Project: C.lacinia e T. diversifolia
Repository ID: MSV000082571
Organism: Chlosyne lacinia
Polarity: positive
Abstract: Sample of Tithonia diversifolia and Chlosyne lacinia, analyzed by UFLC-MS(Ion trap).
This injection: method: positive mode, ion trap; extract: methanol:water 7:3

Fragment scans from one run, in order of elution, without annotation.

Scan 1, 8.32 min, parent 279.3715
149.126 95.51, 191.025 4.32, 201.141 23.96, 204.817 11.21, 205.114 34.64, 219.154 100.00, 220.027 4.00, 222.994 4.04, 223.239 3.31, 233.139 2.02, 263.304 5.56.

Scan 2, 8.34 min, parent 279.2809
149.102 100.00, 201.079 13.57, 204.119 2.49, 205.141 57.18, 215.273 3.56, 219.126 81.98, 261.315 3.24, 270.336 5.46.

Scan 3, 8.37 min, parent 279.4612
149.100 100.00, 173.215 3.74, 201.145 15.77, 205.130 45.00, 219.128 63.23, 243.242 4.17, 250.992 2.15, 261.118 3.77.

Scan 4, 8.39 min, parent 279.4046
149.092 100.00, 167.123 5.64, 201.122 21.98, 205.130 45.92, 219.110 74.32, 257.148 2.30, 261.117 2.58, 276.899 2.33.

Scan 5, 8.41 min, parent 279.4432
149.095 100.00, 191.168 5.56, 201.056 7.44, 204.196 3.22, 205.099 50.10, 219.111 79.05, 255.836 5.83, 257.929 4.10.

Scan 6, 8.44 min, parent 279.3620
149.155 100.00, 167.162 3.10, 191.126 6.26, 201.100 11.19, 204.769 7.71, 205.169 41.75, 219.109 95.26, 223.176 2.60, 243.054 3.75, 256.157 2.25, 261.317 3.62.

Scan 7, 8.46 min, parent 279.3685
149.112 78.61, 189.242 2.06, 193.242 2.18, 201.166 10.10, 205.142 75.10, 215.242 3.15, 219.126 100.00, 243.273 4.78, 261.242 2.39.

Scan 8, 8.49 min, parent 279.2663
149.132 100.00, 172.992 2.14, 201.156 9.59, 205.119 43.48, 215.211 3.09, 219.082 78.91, 223.099 4.09, 236.992 2.08.

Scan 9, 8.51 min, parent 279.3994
149.106 100.00, 191.143 2.01, 201.108 12.41, 205.128 36.01, 219.137 68.41, 223.135 8.03, 243.117 2.88, 261.148 2.77.

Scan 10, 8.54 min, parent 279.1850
149.116 98.05, 167.179 2.52, 170.929 2.46, 201.062 11.71, 205.112 50.49, 219.108 100.00, 223.212 2.79.

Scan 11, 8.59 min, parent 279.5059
149.105 86.18, 201.081 12.36, 204.809 5.91, 205.091 26.46, 219.116 100.00, 237.961 4.67, 243.176 5.07, 257.055 2.95.

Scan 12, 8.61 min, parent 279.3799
145.179 2.09, 149.108 100.00, 191.177 6.45, 201.046 6.76, 201.217 2.58, 205.120 42.09, 219.124 96.78, 223.164 4.22, 237.242 2.46, 237.992 2.75, 243.179 3.22, 256.055 3.69.

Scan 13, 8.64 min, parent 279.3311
149.141 77.10, 157.117 2.37, 171.211 5.03, 187.179 2.22, 194.055 4.76, 201.135 22.89, 205.180 40.11, 219.136 100.00, 223.149 2.36, 275.992 3.03.

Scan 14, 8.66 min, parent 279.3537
149.111 100.00, 201.085 14.51, 205.111 44.53, 219.125 96.34, 223.147 2.00, 243.086 2.54.

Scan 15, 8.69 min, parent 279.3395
149.144 100.00, 201.065 8.53, 205.092 40.31, 219.122 88.43, 233.148 3.12, 236.930 4.05, 260.179 3.02.

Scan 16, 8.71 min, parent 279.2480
149.128 100.00, 201.110 26.66, 205.161 22.16, 219.139 78.17, 220.117 2.36, 223.157 2.41, 260.210 2.09.

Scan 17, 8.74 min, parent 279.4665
149.129 55.91, 191.122 5.94, 201.071 15.70, 205.111 40.43, 219.112 100.00, 223.183 3.98, 261.240 2.13.

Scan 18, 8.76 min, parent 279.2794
149.131 100.00, 167.099 3.96, 191.131 5.03, 201.129 16.78, 203.960 2.06, 205.178 50.34, 219.134 61.67, 223.146 5.77, 243.201 3.69, 256.024 2.08, 261.211 3.25.

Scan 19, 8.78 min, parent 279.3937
149.092 89.70, 161.211 4.17, 167.086 2.46, 201.125 11.42, 204.054 2.73, 204.785 9.84, 205.115 31.49, 219.102 100.00.

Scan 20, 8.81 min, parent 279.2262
147.054 2.31, 149.114 100.00, 201.163 10.08, 205.085 30.83, 219.136 59.57, 223.242 2.98, 261.148 2.63.

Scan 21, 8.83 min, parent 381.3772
161.156 12.68, 169.188 15.09, 179.206 10.85, 181.171 23.99, 189.232 12.05, 197.163 49.58, 199.144 18.84, 201.223 13.05, 205.135 12.50, 215.167 65.97, 217.172 20.50, 225.167 31.08, 233.164 14.97, 243.165 76.27, 247.217 26.95, 257.206 12.66, 261.208 100.00, 275.201 47.27.

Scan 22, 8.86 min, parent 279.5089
149.140 100.00, 163.086 2.14, 167.054 3.34, 191.181 11.13, 201.151 5.77, 205.131 26.54, 219.104 92.04, 243.173 3.45.

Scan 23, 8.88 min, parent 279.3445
149.099 85.11, 167.056 5.95, 168.992 2.01, 191.120 15.05, 205.070 48.49, 219.109 100.00, 223.242 4.24, 261.242 9.82.

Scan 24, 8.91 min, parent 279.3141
149.120 100.00, 167.119 4.00, 201.069 23.24, 205.130 49.46, 219.100 69.24, 223.119 3.85.

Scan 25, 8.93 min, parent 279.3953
149.137 100.00, 201.081 10.14, 205.093 53.76, 219.122 90.28, 221.148 2.19, 223.051 4.43, 261.139 7.68.

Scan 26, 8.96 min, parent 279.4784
149.103 100.00, 150.117 3.85, 167.184 5.40, 201.127 15.78, 204.204 6.09, 205.159 46.75, 209.148 2.75, 215.134 3.02, 219.129 97.66, 223.182 4.17, 225.213 7.10, 238.024 2.82, 261.155 2.45.

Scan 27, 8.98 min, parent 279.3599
149.116 100.00, 167.090 2.13, 201.119 17.19, 205.132 47.24, 215.211 2.60, 219.142 53.17, 223.117 7.65, 247.305 2.13, 261.083 3.50.

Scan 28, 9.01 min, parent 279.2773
149.112 100.00, 167.148 2.11, 191.174 7.24, 201.243 11.03, 205.123 41.06, 219.111 68.02, 223.262 5.76, 243.304 3.97, 247.242 2.70.

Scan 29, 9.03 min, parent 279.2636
125.148 2.22, 149.106 97.36, 166.086 2.03, 167.101 3.66, 171.210 4.20, 197.148 2.97, 201.147 19.68, 205.172 46.63, 217.211 3.95, 219.125 100.00, 220.180 4.34, 223.242 3.12.

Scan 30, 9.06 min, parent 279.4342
149.118 100.00, 205.133 41.77, 219.125 59.33, 243.100 5.73, 256.023 2.73.

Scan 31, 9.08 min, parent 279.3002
121.148 2.25, 132.148 3.89, 149.108 100.00, 155.117 3.00, 201.118 16.91, 205.086 45.43, 219.124 47.05, 219.280 5.17, 255.836 2.65, 261.174 4.06.

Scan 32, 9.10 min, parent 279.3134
149.108 100.00, 167.118 2.60, 183.211 3.09, 191.136 2.93, 201.142 20.51, 205.160 32.79, 215.242 3.93, 219.140 97.36, 223.124 5.23, 230.117 2.93, 243.149 8.61, 261.211 4.91.

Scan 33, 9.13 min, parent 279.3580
149.117 99.76, 167.020 5.53, 190.992 5.02, 201.105 7.59, 205.121 28.20, 219.130 100.00, 223.089 14.73, 233.293 6.89, 265.304 3.92.

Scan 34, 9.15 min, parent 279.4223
149.107 81.30, 177.210 2.70, 201.136 11.36, 205.103 37.74, 219.144 100.00, 232.184 2.88, 261.163 7.75.

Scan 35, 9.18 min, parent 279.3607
129.117 2.75, 145.148 2.04, 149.122 100.00, 197.148 3.49, 201.155 12.45, 205.114 55.37, 219.138 94.29, 223.211 3.92, 236.961 2.15, 237.187 2.61, 256.117 3.09.

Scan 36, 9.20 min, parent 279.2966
149.150 91.31, 165.148 3.09, 191.119 6.05, 201.121 28.86, 205.116 43.73, 219.143 100.00, 222.180 3.23, 223.242 2.08.

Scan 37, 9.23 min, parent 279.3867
147.085 2.03, 149.112 100.00, 201.111 18.32, 205.150 42.99, 219.112 87.99, 225.251 5.25, 238.055 4.16.

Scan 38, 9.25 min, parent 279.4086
149.124 71.97, 190.033 2.25, 201.087 21.30, 205.138 34.59, 219.113 100.00.

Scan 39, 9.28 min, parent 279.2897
149.137 94.53, 201.127 23.12, 205.119 39.53, 219.150 100.00, 243.180 2.65, 256.015 3.32.

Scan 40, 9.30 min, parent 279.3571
139.117 3.17, 149.115 98.34, 167.125 3.07, 201.117 14.62, 205.096 35.08, 219.108 100.00, 237.180 2.74, 251.242 2.37, 268.898 2.82.

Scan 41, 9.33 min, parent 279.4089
149.133 100.00, 201.092 15.22, 205.120 43.16, 219.129 81.20, 223.227 5.93, 235.242 2.88, 237.260 7.39, 243.273 3.38, 260.273 3.18, 261.243 5.30.

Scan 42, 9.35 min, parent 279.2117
149.090 100.00, 191.098 5.45, 197.055 2.54, 201.141 8.15, 205.150 36.08, 219.145 70.46, 222.964 4.49.

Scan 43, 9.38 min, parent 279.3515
149.139 100.00, 201.129 14.86, 205.141 54.64, 219.141 93.02, 223.086 2.57, 225.086 2.06, 243.273 2.66, 255.961 3.10.

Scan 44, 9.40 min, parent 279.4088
149.128 100.00, 159.180 5.65, 167.156 3.83, 201.086 27.12, 205.135 67.82, 219.118 92.04, 223.123 3.65, 261.148 4.61, 263.117 2.13.

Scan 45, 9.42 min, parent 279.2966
149.111 99.76, 201.143 7.70, 205.141 41.46, 219.136 100.00, 221.149 3.00, 233.212 2.48, 261.054 5.22.

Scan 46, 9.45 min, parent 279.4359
149.097 66.06, 171.211 2.70, 201.122 20.20, 201.220 2.73, 205.128 27.93, 219.114 100.00, 222.968 5.62, 261.271 2.28.

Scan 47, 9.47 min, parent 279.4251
149.138 75.59, 171.211 3.02, 201.113 9.99, 203.992 4.44, 205.144 51.27, 219.108 100.00, 237.995 5.23, 261.102 2.48.

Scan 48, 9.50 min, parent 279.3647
149.130 65.58, 201.064 13.28, 205.103 44.97, 219.139 100.00, 223.005 2.71.

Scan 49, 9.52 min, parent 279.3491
149.109 100.00, 201.097 17.77, 205.117 44.78, 219.174 76.32, 222.773 4.44, 233.239 4.49, 261.143 5.57.

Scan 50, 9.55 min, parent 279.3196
149.112 53.61, 201.130 12.28, 205.094 19.74, 219.119 100.00, 223.055 5.64, 233.242 3.83.

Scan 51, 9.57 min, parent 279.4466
149.118 90.53, 191.117 2.12, 200.867 3.10, 201.091 5.20, 205.146 45.19, 219.120 100.00, 223.224 8.96, 231.179 2.77, 234.179 2.82, 261.218 2.27.

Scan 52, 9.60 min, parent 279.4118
149.151 100.00, 167.086 3.48, 191.208 4.23, 201.112 8.73, 205.154 58.40, 219.151 89.60, 223.148 3.20, 243.117 2.21.

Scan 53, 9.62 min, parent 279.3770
149.125 100.00, 201.152 17.26, 205.090 36.35, 219.150 97.66, 223.027 7.74, 237.148 2.18, 261.285 3.43.

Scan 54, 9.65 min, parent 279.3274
149.126 100.00, 173.179 2.83, 191.185 5.38, 201.178 8.03, 205.143 48.22, 213.930 3.57, 219.150 80.47, 223.128 5.29, 233.056 2.05, 255.961 2.24, 261.260 9.51.

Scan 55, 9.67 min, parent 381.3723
149.130 9.22, 163.135 11.90, 169.208 20.12, 175.117 10.39, 179.181 16.04, 181.204 22.74, 187.161 16.46, 197.202 42.14, 199.116 15.17, 201.228 19.06, 215.180 71.88, 225.173 28.86, 233.152 11.85, 243.146 100.00, 247.235 9.70, 261.202 49.83, 275.189 46.04, 279.190 28.39.

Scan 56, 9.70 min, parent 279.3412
149.133 97.12, 167.037 7.26, 171.148 2.48, 173.179 9.51, 191.148 4.28, 201.099 9.54, 205.101 50.39, 219.133 100.00, 223.242 3.38, 234.148 4.93, 243.192 4.22, 256.054 6.57.

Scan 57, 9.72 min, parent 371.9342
147.185 27.56, 241.254 9.16, 259.233 18.13, 260.222 2.44, 282.149 2.10, 301.086 9.42, 311.148 2.07, 312.118 100.00, 337.136 8.01, 354.131 52.29, 355.193 6.18, 356.296 2.95.

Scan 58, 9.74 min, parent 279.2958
141.117 2.30, 149.111 100.00, 191.213 2.56, 201.074 15.64, 205.131 38.18, 219.132 78.56, 223.097 8.07, 251.117 2.22.

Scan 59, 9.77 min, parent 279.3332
149.115 96.29, 201.075 15.01, 205.137 54.69, 219.111 100.00, 223.137 3.23.

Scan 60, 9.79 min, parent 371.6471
147.186 100.00, 147.875 2.77, 148.125 2.64, 241.260 25.49, 257.086 4.70, 259.258 44.68, 270.085 2.12, 282.023 2.84, 301.099 17.86, 312.094 75.34, 314.212 2.24, 337.128 6.00, 343.023 4.04, 353.117 5.52, 354.150 42.19, 355.143 5.73.

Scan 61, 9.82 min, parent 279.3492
149.108 86.23, 150.180 2.33, 163.995 9.83, 199.149 3.74, 201.117 15.44, 205.116 70.31, 219.116 100.00, 223.191 7.26, 256.054 2.95.

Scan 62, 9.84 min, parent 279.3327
149.125 88.62, 190.054 2.78, 201.084 4.01, 205.152 39.97, 219.142 100.00, 223.207 2.63, 261.207 2.47.

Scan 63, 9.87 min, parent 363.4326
209.243 16.56, 223.246 14.95, 225.248 14.38, 241.244 16.81, 249.290 18.37, 251.222 26.42, 263.266 16.89, 267.245 49.27, 269.331 18.09, 279.293 36.28, 281.228 54.44, 285.270 13.59, 291.226 31.35, 297.232 28.66, 299.289 15.56, 309.262 82.91, 327.262 100.00, 345.286 41.38.

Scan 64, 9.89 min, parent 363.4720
159.129 12.94, 171.153 13.93, 215.197 17.38, 223.227 24.11, 225.220 18.25, 231.215 12.82, 241.159 13.98, 249.260 35.11, 251.245 16.70, 267.263 66.02, 269.216 26.15, 281.255 35.82, 291.253 37.89, 297.277 34.40, 309.244 83.94, 315.236 13.10, 327.260 100.00, 345.294 51.22.

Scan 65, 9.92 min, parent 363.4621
185.224 12.03, 221.214 15.25, 223.185 13.98, 239.169 20.96, 241.249 15.64, 243.279 20.53, 249.222 23.16, 251.272 24.62, 263.198 23.63, 267.259 43.04, 269.289 21.79, 281.291 32.37, 285.231 19.54, 291.265 44.80, 297.268 44.68, 309.281 100.00, 327.276 84.28, 345.238 48.97.

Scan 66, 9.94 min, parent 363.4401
197.216 21.77, 201.203 12.92, 211.231 12.55, 221.205 13.26, 223.196 21.73, 239.224 19.56, 241.210 12.68, 249.273 45.43, 251.221 22.81, 267.249 42.19, 269.244 34.55, 281.253 47.02, 291.230 25.37, 297.244 37.50, 299.220 15.48, 309.290 70.85, 327.302 100.00, 345.284 47.24.

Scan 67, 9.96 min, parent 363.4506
173.218 14.58, 183.183 13.81, 199.145 12.95, 223.220 16.52, 239.247 14.81, 249.259 39.18, 253.188 19.59, 263.276 13.15, 267.301 53.27, 269.266 15.81, 281.219 20.50, 283.265 12.52, 291.230 28.05, 297.232 21.15, 309.240 85.35, 315.277 12.76, 327.237 100.00, 345.262 44.51.

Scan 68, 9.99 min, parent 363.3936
199.133 9.58, 209.064 10.83, 225.237 16.08, 237.202 9.67, 243.220 14.54, 249.277 27.03, 251.260 19.47, 263.201 8.62, 267.313 28.08, 269.284 9.83, 281.268 30.64, 283.223 14.40, 291.272 25.88, 297.220 43.26, 309.268 66.11, 315.229 11.43, 327.276 100.00, 345.258 24.55.

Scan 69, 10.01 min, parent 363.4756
197.222 16.13, 213.215 17.00, 219.230 16.88, 225.218 23.69, 231.171 20.20, 233.252 17.49, 239.223 17.35, 241.269 19.93, 267.250 51.42, 269.255 18.85, 273.188 23.07, 279.272 22.24, 286.273 14.83, 291.238 26.44, 297.254 34.42, 309.212 95.95, 327.270 93.21, 345.266 100.00.

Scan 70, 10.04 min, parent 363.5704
121.152 12.10, 211.223 14.42, 223.220 22.46, 227.196 15.93, 241.239 14.76, 249.293 14.88, 251.277 26.54, 253.208 11.91, 263.158 13.93, 267.225 28.10, 269.219 19.31, 279.313 12.95, 281.321 27.66, 291.246 24.22, 297.286 21.22, 309.299 58.89, 327.267 100.00, 345.347 39.97.

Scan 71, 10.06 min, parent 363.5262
187.228 11.91, 201.157 14.05, 209.076 27.59, 223.256 24.28, 225.247 17.19, 241.239 15.09, 251.202 32.62, 253.257 25.49, 263.222 12.57, 267.227 53.47, 269.271 46.70, 273.286 24.23, 281.251 22.86, 291.184 45.75, 297.266 59.08, 309.271 100.00, 327.282 67.48, 345.243 72.90.

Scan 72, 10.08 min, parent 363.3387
149.125 14.67, 207.186 28.76, 221.110 23.08, 223.193 18.19, 238.967 13.29, 239.253 38.11, 243.182 16.88, 249.202 30.44, 251.241 47.39, 263.292 17.81, 267.220 53.56, 273.236 14.26, 279.225 32.76, 281.347 26.66, 297.346 34.72, 309.192 95.41, 327.258 100.00, 345.312 25.85.

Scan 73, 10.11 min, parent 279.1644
149.108 100.00, 167.148 2.17, 197.117 2.35, 201.114 16.91, 205.111 37.21, 219.135 82.03, 233.168 10.08.

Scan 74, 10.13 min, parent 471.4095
312.144 5.02, 353.181 2.79, 354.131 4.87, 365.208 6.40, 372.178 5.23, 407.231 11.07, 408.224 3.79, 411.202 30.74, 412.271 7.22, 425.234 100.00, 426.272 6.54, 453.246 39.65, 454.217 2.93.
